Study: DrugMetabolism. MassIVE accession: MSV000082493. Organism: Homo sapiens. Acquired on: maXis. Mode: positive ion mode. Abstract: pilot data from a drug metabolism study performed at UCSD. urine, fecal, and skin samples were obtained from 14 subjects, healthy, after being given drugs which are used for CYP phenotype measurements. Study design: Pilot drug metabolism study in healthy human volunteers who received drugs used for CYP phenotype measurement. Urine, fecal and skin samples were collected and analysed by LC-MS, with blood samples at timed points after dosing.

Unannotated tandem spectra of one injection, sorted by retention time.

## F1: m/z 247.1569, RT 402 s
107.9677:5 124.0844:100 125.0861:15 148.0840:7 149.0990:5 165.1110:8 206.1185:7 221.9116:5 230.1326:6

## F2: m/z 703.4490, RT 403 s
196.8661:11 216.9167:20 251.1155:10 251.1472:8 257.9524:9 281.0751:11 290.0450:9 294.9542:11 314.9742:8 324.8493:8 338.7860:10 343.7937:9 356.8976:8 366.7812:16 367.2728:8 373.1018:9 429.0889:9 446.1301:15 482.9707:11 543.4361:8 552.9372:8 559.5202:12 567.7628:15 585.9876:11 641.8487:10 663.4563:11 664.9951:9 703.4556:100

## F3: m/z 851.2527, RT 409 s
191.0275:20 208.8849:12 223.1482:13 223.8847:14 266.9892:17 279.2146:14 281.0479:18 297.0801:24 299.0580:24 349.8833:14 355.0695:100 356.0782:36 357.0796:29 359.0315:41 360.0275:18 371.1030:94 372.0919:15 372.7132:12 373.0875:14 374.0999:16 418.9925:11 429.0943:20 445.1196:50 446.1328:24 447.1367:11 506.1610:12 516.4516:11 530.7754:14

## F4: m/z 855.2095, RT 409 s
190.9145:2 216.9224:3 223.0621:5 251.1361:2 281.0492:3 299.0497:2 301.2245:2 342.0182:2 355.0681:6 356.0620:9 357.0599:4 371.0981:5 372.1082:6 373.0816:7 374.1130:5 429.0876:4 430.0908:6 445.1198:3 446.1201:4 447.1162:2 447.1360:3 504.1099:3 634.8339:3 663.5224:2 797.0572:2 851.4182:3 852.2527:3 855.2064:100

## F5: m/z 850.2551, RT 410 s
167.0550:25 207.0489:14 223.0629:34 223.0886:13 225.0392:15 265.0182:14 266.9978:18 281.0496:20 286.0017:16 297.0786:13 299.0635:40 326.9649:28 340.0372:14 341.0108:25 355.0707:100 356.0745:52 359.0235:23 371.1047:45 373.0954:16 402.9984:13 415.0308:15 429.0905:26 430.0895:24 431.0843:35 445.1144:36 446.1101:20 815.2104:14 850.2559:24

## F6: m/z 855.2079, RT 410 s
239.0938:3 256.8177:4 298.0921:4 352.9098:4 355.0662:9 356.0667:5 357.0672:4 360.0231:5 369.3447:4 370.1212:4 371.1009:18 372.0984:6 372.9415:3 372.9940:4 373.1146:5 374.0979:6 380.7546:4 429.0926:5 445.0890:4 446.1235:6 448.0587:3 505.1189:7 520.1401:4 521.2051:4 700.9293:4 810.9907:4 819.2219:4 855.2052:100

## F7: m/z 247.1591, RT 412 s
80.9459:10 93.9364:4 94.8748:3 124.0855:100 125.0889:5 148.0847:6 163.0025:6 165.1088:4 189.1133:6 194.8626:5 217.8885:5

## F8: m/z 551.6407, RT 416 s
80.9473:55 140.0660:53 162.9745:57 178.8155:58 189.0156:55 208.8925:91 208.9160:85 242.1628:62 242.8553:79 253.1419:68 264.9626:64 298.3520:79 300.8038:70 356.7133:57 380.9632:83 381.2673:77 384.7462:85 384.8347:74 393.8051:53 418.9906:68 436.9101:55 477.2328:53 479.7773:66 490.1742:58 514.3830:64 547.7716:55 548.3654:53 548.4604:100

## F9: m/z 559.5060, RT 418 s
142.9665:42 158.9630:90 162.0652:22 212.0795:56 216.9160:33 218.9252:74 226.9460:29 244.8453:44 251.1207:26 257.9583:58 264.8479:29 299.0107:49 320.8815:47 330.8402:44 333.2005:34 336.9141:42 346.0046:32 352.8903:25 362.0227:26 378.1220:26 390.9516:37 405.8430:33 413.1263:32 425.8605:41 443.9331:34 501.3544:29 542.9933:41 557.4376:100

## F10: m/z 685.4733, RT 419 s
114.9717:26 175.0364:29 192.0357:31 216.9267:100 231.1923:29 259.9726:28 283.8336:20 285.8214:29 302.7965:29 336.8799:20 364.8602:37 367.9041:23 394.8896:36 400.7269:38 401.8572:46 457.2843:34 478.8573:23 480.2556:62 501.1555:33 513.2431:22 514.9368:21 518.8558:31 555.3965:22 646.9767:34 683.3862:22 683.4705:44 683.5557:33 683.6327:42

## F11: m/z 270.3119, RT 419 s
182.9061:8 186.2224:8 254.2505:10 255.2550:11 270.3149:100

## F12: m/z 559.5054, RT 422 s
80.9251:66 148.9245:70 149.0619:64 203.0572:42 216.0331:68 216.9180:100 247.0873:53 252.9642:49 254.8321:62 255.0035:49 264.9839:51 289.1850:40 327.9976:58 332.8384:49 334.9073:74 357.3295:72 358.0698:38 382.9952:81 417.2849:57 443.3783:53 512.1531:53 520.7767:36 540.3119:45 542.9716:42 557.3871:30

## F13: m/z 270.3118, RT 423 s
158.1880:7 186.2198:13 187.9846:6 200.8499:8 247.9665:7 270.3138:100

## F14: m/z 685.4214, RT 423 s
90.9767:44 158.9655:26 200.9214:42 205.0460:49 208.8891:38 233.0956:48 240.9754:45 258.8262:31 263.9118:40 264.8612:45 265.8481:34 266.9106:28 281.1342:27 323.0733:33 344.7835:38 347.2716:48 347.7812:40 359.2128:35 365.8011:40 446.3332:31 468.0814:30 480.8258:31 553.3181:26 555.7800:26 587.0206:31 650.0691:36 658.9141:31 683.4342:100

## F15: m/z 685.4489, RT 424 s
80.9464:57 190.8965:51 204.0618:57 216.9185:67 217.0740:71 252.9919:73 266.8435:53 276.9029:71 277.9356:53 340.8714:73 342.7678:53 343.1693:69 349.8303:67 352.9123:82 360.0809:63 367.1472:63 400.8211:69 401.7527:69 406.1857:100 410.7807:53 429.4973:78 431.9586:82 453.0501:65 478.8692:65 490.8434:76 549.7383:57 664.0147:61 683.1858:65

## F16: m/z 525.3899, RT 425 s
90.9756:29 180.9956:11 184.8867:9 196.8669:8 206.8894:10 218.0881:7 247.0680:10 250.1770:12 255.1395:9 256.2669:12 270.3159:7 288.8290:8 294.1520:9 301.8081:9 331.1053:6 342.7710:11 354.9744:14 375.2134:12 406.3213:8 412.9928:7 437.1905:8 474.2504:8 507.4032:6 508.4245:7 522.5981:100 523.4525:12 523.4883:8 523.5996:9

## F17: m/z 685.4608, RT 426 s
133.0895:74 180.8898:55 182.8878:64 216.9266:87 266.0584:77 266.8449:55 277.0281:53 305.9582:43 308.9164:45 336.8223:72 380.7662:72 419.8077:62 428.9973:57 431.0860:70 436.0137:49 481.0328:43 490.2234:49 512.8024:64 515.0500:64 547.7747:66 552.0433:62 561.7390:47 618.5054:64 619.9523:43 625.3772:64 626.9835:43 683.3603:57 683.4185:100

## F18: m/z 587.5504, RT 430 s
80.9476:8 190.0110:10 196.8579:7 214.9134:8 216.9245:25 226.9415:9 227.0875:8 227.9503:10 244.8331:9 249.9141:10 251.1395:11 276.8798:10 286.1345:9 292.7894:8 299.1383:18 301.2095:8 304.9492:9 354.9425:11 359.0205:11 369.8367:8 386.2383:9 418.9853:8 439.3280:8 446.1277:12 470.3554:9 544.1869:10 563.0285:11 587.5565:100

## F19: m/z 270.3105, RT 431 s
80.9446:7 82.9441:6 186.1159:7 186.2195:8 213.9829:7 215.7602:10 254.2452:8 270.3129:100

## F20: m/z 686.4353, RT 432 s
122.9390:14 123.9259:12 140.0695:14 222.8576:12 223.8767:12 235.0134:10 258.9364:10 343.0963:14 344.8586:11 355.0686:16 371.1598:12 378.8253:12 394.7614:14 419.7980:11 422.8997:14 430.6968:12 496.9675:9 512.7540:10 515.0261:14 516.9648:14 559.5160:11 569.3793:31 570.3955:10 571.7277:14 599.4649:15 599.8232:16 645.0162:16 686.4378:100

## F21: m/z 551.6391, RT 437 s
80.9459:65 82.9444:52 139.9716:83 162.0238:65 213.9837:71 215.8250:60 216.9328:81 277.8914:63 296.0832:50 298.9557:50 300.8481:52 301.9081:65 312.9020:73 332.8553:71 375.0576:65 384.9836:100 400.9799:67 412.9080:52 435.3109:52 462.3183:48 470.9836:60 483.8232:52 489.0363:58 489.4287:65 518.4543:58 547.5770:50 548.3210:48 549.3308:81

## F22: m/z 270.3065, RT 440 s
97.0601:59 128.1197:87 138.8963:65 186.2209:100 197.0815:57 215.9988:73 227.9832:43 254.2461:54 268.7242:59

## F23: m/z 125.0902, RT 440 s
83.0597:100 84.0548:35 84.9407:30 116.9726:30

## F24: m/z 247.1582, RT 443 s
84.0642:2 124.0851:100 125.0896:12 148.0848:4 165.1116:4 204.8621:2 206.1380:4

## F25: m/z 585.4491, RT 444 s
146.9983:22 159.9712:26 165.9220:24 175.0214:28 188.9544:25 191.0249:34 216.9249:32 226.9548:33 256.8263:24 264.8434:26 270.0908:23 285.8661:24 299.1448:41 300.0685:36 349.1187:28 352.8601:23 380.7816:23 389.8280:23 400.7446:26 402.9150:28 486.8825:46 501.0676:22 547.8798:44 565.5214:28 570.4647:24 582.5779:30 583.5464:26 585.4504:100

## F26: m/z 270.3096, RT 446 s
135.0052:5 148.0858:5 186.2207:13 270.3130:100

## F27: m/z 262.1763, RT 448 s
123.0379:5 133.9415:5 138.0997:13 181.0036:11 189.0929:6 200.0328:5 204.1084:6 232.1299:6 262.1786:100

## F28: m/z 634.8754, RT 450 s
82.9447:8 90.9756:14 158.9629:53 223.9232:8 226.8738:8 226.9518:100 227.9425:8 228.9520:11 268.8155:8 291.8928:12 294.8654:9 307.8702:6 311.0893:10 362.9275:54 363.9377:8 382.8049:8 386.2320:6 427.8519:11 430.8535:7 430.9110:42 434.8283:8 442.8915:8 476.1205:7 476.7750:7 477.8383:8 507.8234:11 560.7368:8 596.7664:10

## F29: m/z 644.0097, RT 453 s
176.9489:6 214.9057:5 232.9202:8 243.0240:10 246.9662:11 260.8285:11 274.9449:6 279.8282:9 312.8342:11 318.8501:8 336.8797:6 344.6953:7 344.8667:6 372.7865:9 397.9870:7 407.6735:5 476.7458:11 495.7815:6 503.8506:8 524.3300:6 535.6918:7 546.7254:11 565.6278:6 567.0848:8 610.5773:7 611.4615:11 641.3359:5 644.0078:100

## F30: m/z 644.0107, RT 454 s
186.8665:9 188.9169:8 250.8587:9 254.8507:5 258.8270:7 282.8458:7 304.8460:10 308.9368:6 360.6759:9 381.8017:9 406.2687:12 495.7217:11 527.7345:7 546.9705:5 572.0666:10 573.2401:11 586.6541:6 606.6716:8 636.1390:6 644.0121:100

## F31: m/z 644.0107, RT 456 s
144.9926:9 204.8837:8 225.0990:10 251.0306:7 304.8954:14 318.8029:6 409.8287:7 421.2230:8 434.6828:6 450.7922:5 556.2199:9 564.7260:6 577.2197:9 600.8089:6 613.7219:5 644.0110:100
